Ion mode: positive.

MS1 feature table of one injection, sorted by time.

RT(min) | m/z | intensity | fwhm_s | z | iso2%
3.52 | 280.094 | 5.5e3 | 3 | - | -
3.52 | 256.954 | 3.3e3 | 15 | - | -
3.53 | 689.880 | 6.5e3 | 4 | 3 | -
3.53 | 690.047 | 6.1e3 | 4 | 3 | -
3.53 | 688.379 | 4.8e3 | 2 | - | -
3.53 | 661.579 | 4.7e3 | 2 | - | -
3.53 | 827.852 | 4.4e3 | 3 | - | -
3.53 | 827.659 | 3.4e3 | 3 | - | -
3.53 | 611.553 | 5.3e3 | 3 | - | -
3.53 | 611.146 | 4.4e3 | 2 | - | -
3.53 | 763.935 | 4.0e3 | 2 | - | -
3.53 | 551.151 | 3.7e3 | 2 | - | -
3.54 | 171.149 | 1.7e4 | 3 | 1 | -
3.54 | 611.350 | 6.9e3 | 2 | - | -
3.54 | 509.796 | 6.5e3 | 2 | - | -
3.54 | 611.747 | 4.3e3 | 2 | - | -
3.54 | 828.256 | 3.8e3 | 5 | - | -
3.54 | 811.409 | 5.2e3 | 3 | - | -
3.54 | 168.026 | 3.4e3 | 3 | - | -
3.55 | 816.595 | 4.1e3 | 2 | - | -
3.56 | 218.977 | 4.1e3 | 4 | - | -
3.56 | 816.792 | 3.5e3 | 2 | - | -
3.56 | 126.990 | 4.6e3 | 19 | - | -
3.56 | 816.397 | 3.8e3 | 2 | - | -
3.57 | 272.933 | 7.4e3 | 2 | - | -
3.57 | 779.400 | 6.5e3 | 2 | 3 | -
3.57 | 218.974 | 3.7e3 | 7 | - | -
3.57 | 594.542 | 3.7e3 | 2 | - | -
3.58 | 282.903 | 3.3e3 | 4 | - | -
3.58 | 550.218 | 5.4e3 | 2 | - | -
3.59 | 732.951 | 6.8e3 | 2 | 3 | -
3.59 | 720.308 | 6.4e3 | 2 | 3 | -
3.59 | 549.976 | 4.4e3 | 1 | 2 | -
3.60 | 659.931 | 3.5e3 | 2 | - | -
3.60 | 660.274 | 3.4e3 | 2 | - | -
3.60 | 696.377 | 3.3e3 | 2 | - | -
3.60 | 771.904 | 6.4e3 | 2 | 2 | -
3.60 | 970.419 | 5.6e3 | 2 | 2 | -
3.60 | 236.168 | 5.2e3 | 3 | - | -
3.60 | 843.917 | 3.5e3 | 3 | 3 | -
3.61 | 584.566 | 6.3e3 | 2 | - | -
3.61 | 825.442 | 5.1e3 | 2 | - | -
3.61 | 584.315 | 5.0e3 | 2 | - | -
3.61 | 779.087 | 4.7e3 | 3 | 3 | -
3.61 | 778.742 | 3.4e3 | 2 | - | -
3.62 | 149.059 | 1.4e4 | 3 | - | -
3.62 | 199.130 | 5.4e3 | 1 | - | -
3.62 | 295.048 | 4.0e3 | 2 | - | -
3.62 | 217.104 | 4.0e3 | 3 | - | -
3.63 | 646.324 | 8.2e3 | 3 | 2 | -
3.63 | 312.152 | 4.5e3 | 2 | - | -
3.63 | 862.096 | 3.5e3 | 2 | - | -
3.63 | 646.575 | 1.1e4 | 2 | 2 | -
3.64 | 736.397 | 1.5e4 | 2 | - | -
3.64 | 736.146 | 7.1e3 | 3 | 2 | -
3.64 | 736.899 | 6.1e3 | 2 | - | -
3.64 | 177.949 | 4.6e3 | 3 | - | -
3.64 | 90.526 | 3.9e3 | 92 | - | -
3.65 | 234.206 | 4.0e3 | 2 | - | -
3.65 | 585.723 | 3.5e3 | 2 | - | -
3.66 | 255.945 | 1.3e4 | 38 | - | -
3.67 | 958.919 | 5.1e3 | 3 | - | -
3.67 | 799.102 | 1.0e4 | 3 | 3 | -
3.67 | 798.935 | 6.7e3 | 3 | 3 | -
3.67 | 958.530 | 3.5e3 | 3 | - | -
3.67 | 798.769 | 3.3e3 | 4 | - | -
3.68 | 958.720 | 5.7e3 | 2 | - | -
3.68 | 959.126 | 4.1e3 | 3 | - | -
3.68 | 736.697 | 4.0e3 | 2 | - | -
3.68 | 73.532 | 3.6e3 | 96 | - | -
3.69 | 218.151 | 4.9e3 | 6 | - | -
3.72 | 857.462 | 2.0e4 | 2 | 3 | -
3.72 | 653.086 | 9.5e3 | 2 | - | -
3.72 | 652.833 | 7.4e3 | 2 | 2 | -
3.72 | 870.111 | 3.5e3 | 2 | 3 | -
3.72 | 653.579 | 3.4e3 | 2 | - | -
3.73 | 643.605 | 7.6e3 | 2 | 2 | -
3.73 | 522.669 | 3.8e3 | 2 | - | -
3.73 | 272.200 | 8.7e3 | 2 | - | -
3.73 | 272.933 | 8.0e3 | 8 | - | -
3.73 | 644.396 | 7.6e3 | 2 | 3 | -
3.73 | 966.087 | 5.1e3 | 2 | 2 | -
3.73 | 657.044 | 4.8e3 | 3 | 3 | -
3.73 | 218.974 | 3.7e3 | 3 | - | -
3.73 | 493.036 | 3.4e3 | 2 | 2 | -
3.74 | 673.705 | 4.3e3 | 2 | 3 | -
3.74 | 337.228 | 5.9e3 | 2 | - | -
3.75 | 771.373 | 2.1e4 | 2 | 2 | -
3.75 | 527.235 | 7.3e3 | 2 | 3 | -
3.75 | 514.587 | 3.9e3 | 2 | 3 | -
3.75 | 772.886 | 3.3e3 | 2 | - | -
3.75 | 90.526 | 3.7e3 | 21 | - | -
3.76 | 236.999 | 4.8e3 | 9 | - | -
3.76 | 147.034 | 4.1e3 | 38 | - | -
3.78 | 218.148 | 4.5e3 | 4 | - | -
3.79 | 385.145 | 1.7e4 | 2 | 1 | -
3.79 | 282.903 | 3.3e3 | 2 | - | -
3.82 | 204.174 | 4.9e3 | 3 | - | -
3.82 | 272.933 | 7.6e3 | 12 | - | -
3.83 | 872.223 | 5.9e3 | 2 | - | -
3.83 | 871.971 | 5.6e3 | 2 | - | -
3.83 | 871.723 | 3.4e3 | 2 | - | -
3.83 | 676.794 | 6.0e3 | 2 | 2 | -
3.83 | 218.151 | 4.6e3 | 7 | - | -
3.83 | 315.177 | 3.9e3 | 3 | - | -
3.84 | 886.804 | 3.4e3 | 2 | - | -
3.84 | 218.974 | 3.7e3 | 3 | - | -
3.85 | 236.999 | 4.6e3 | 4 | - | -
3.86 | 648.848 | 1.1e4 | 3 | - | -
3.86 | 361.199 | 5.6e3 | 2 | - | -
3.86 | 872.417 | 4.4e3 | 2 | 2 | -
3.86 | 779.015 | 3.4e3 | 2 | - | -
3.86 | 648.680 | 9.7e3 | 3 | 3 | -
3.86 | 778.616 | 8.0e3 | 2 | - | -
3.86 | 778.214 | 7.2e3 | 3 | - | -
3.86 | 649.181 | 6.0e3 | 3 | - | -
3.86 | 778.009 | 3.4e3 | 2 | - | -
3.87 | 353.233 | 6.0e3 | 3 | - | -
3.87 | 833.947 | 4.0e3 | 2 | - | -
3.87 | 778.822 | 3.9e3 | 4 | - | -
3.87 | 778.411 | 7.2e3 | 3 | - | -
3.87 | 393.223 | 6.4e3 | 3 | - | -
3.87 | 736.382 | 4.3e3 | 2 | - | -
3.87 | 736.057 | 3.8e3 | 3 | 3 | -
3.87 | 833.771 | 3.8e3 | 2 | - | -
3.87 | 714.948 | 3.7e3 | 2 | - | -
3.88 | 257.975 | 3.6e3 | 3 | - | -
3.88 | 714.810 | 3.5e3 | 2 | - | -
3.88 | 834.095 | 3.7e3 | 3 | - | -
3.89 | 177.949 | 4.4e3 | 3 | - | -
3.91 | 782.571 | 4.7e3 | 4 | - | -
3.91 | 414.336 | 2.3e4 | 2 | 1 | -
3.92 | 428.313 | 5.8e3 | 2 | - | -
3.92 | 236.999 | 4.2e3 | 2 | - | -
3.93 | 786.607 | 5.2e3 | 4 | - | -
3.93 | 761.593 | 3.7e3 | 4 | - | -
3.97 | 721.292 | 1.6e4 | 3 | - | -
3.97 | 890.889 | 1.3e4 | 4 | - | -
3.97 | 782.562 | 4.4e3 | 4 | - | -
3.97 | 942.163 | 4.2e3 | 2 | - | -
3.97 | 797.165 | 2.0e4 | 3 | - | -
3.97 | 946.315 | 9.4e3 | 3 | - | -
3.97 | 658.619 | 8.9e3 | 3 | - | -
3.98 | 890.707 | 1.5e4 | 3 | - | -
3.98 | 946.383 | 9.8e3 | 3 | - | -
3.98 | 760.586 | 7.2e3 | 13 | - | -
3.98 | 946.191 | 6.4e3 | 3 | - | -
3.98 | 272.936 | 6.1e3 | 2 | - | -
3.98 | 761.574 | 4.0e3 | 2 | - | -
4.01 | 255.942 | 7.4e3 | 4 | - | -
4.01 | 798.317 | 3.3e3 | 4 | - | -
4.01 | 316.054 | 1.4e4 | 1 | - | -
4.01 | 188.919 | 1.2e4 | 2 | - | -
4.01 | 151.033 | 9.0e3 | 1 | - | -
4.01 | 231.907 | 8.6e3 | 60 | - | -
4.01 | 393.225 | 3.6e3 | 4 | - | -
4.02 | 882.527 | 1.0e4 | 2 | - | -
4.03 | 343.056 | 4.3e3 | 2 | - | -
4.04 | 761.588 | 3.7e3 | 4 | - | -
4.04 | 782.571 | 3.4e3 | 2 | - | -
4.05 | 797.219 | 7.2e3 | 2 | - | -
4.05 | 657.234 | 3.4e3 | 22 | - | -
4.06 | 786.600 | 4.3e3 | 11 | - | -
4.06 | 255.945 | 7.0e3 | 8 | - | -
4.08 | 757.407 | 6.9e3 | 3 | - | -
4.09 | 882.523 | 3.9e3 | 8 | - | -
4.09 | 782.558 | 3.5e3 | 6 | - | -
4.09 | 759.204 | 5.9e3 | 3 | - | -
4.09 | 761.598 | 3.3e3 | 2 | - | -
4.10 | 427.266 | 1.2e4 | 3 | 1 | -
4.11 | 512.197 | 6.1e3 | 15 | - | -
4.12 | 756.647 | 4.0e3 | 3 | - | -
4.12 | 366.138 | 7.2e3 | 15 | - | -
4.12 | 783.274 | 3.6e3 | 4 | - | -
4.13 | 296.117 | 6.4e3 | 2 | - | -
4.13 | 272.933 | 5.1e3 | 8 | - | -
4.14 | 299.109 | 5.4e3 | 3 | - | -
4.14 | 757.159 | 3.5e3 | 3 | - | -
4.16 | 884.636 | 3.6e3 | 2 | - | -
4.16 | 255.010 | 3.4e3 | 52 | - | -
4.17 | 272.936 | 5.0e3 | 6 | - | -
4.17 | 375.231 | 3.9e3 | 2 | - | -
4.19 | 393.225 | 7.6e3 | 3 | - | -
4.20 | 213.145 | 5.8e3 | 2 | - | -
4.21 | 357.137 | 4.1e3 | 3 | - | -
4.21 | 942.462 | 4.4e3 | 2 | - | -
4.21 | 487.152 | 4.2e3 | 2 | - | -
4.21 | 942.207 | 3.6e3 | 3 | - | -
4.22 | 261.110 | 4.5e3 | 2 | - | -
4.22 | 218.151 | 3.9e3 | 4 | - | -
4.23 | 266.170 | 7.7e3 | 3 | - | -
4.24 | 307.182 | 3.4e3 | 2 | - | -
4.25 | 126.996 | 3.3e3 | 5 | - | -
4.27 | 929.315 | 3.9e3 | 4 | - | -
4.27 | 292.073 | 3.6e3 | 4 | - | -
4.28 | 202.216 | 9.3e3 | 2 | - | -
4.29 | 290.074 | 8.3e3 | 4 | - | -
4.29 | 272.936 | 6.6e3 | 5 | - | -
4.29 | 177.950 | 4.2e3 | 8 | - | -
4.30 | 255.942 | 8.1e3 | 11 | - | -
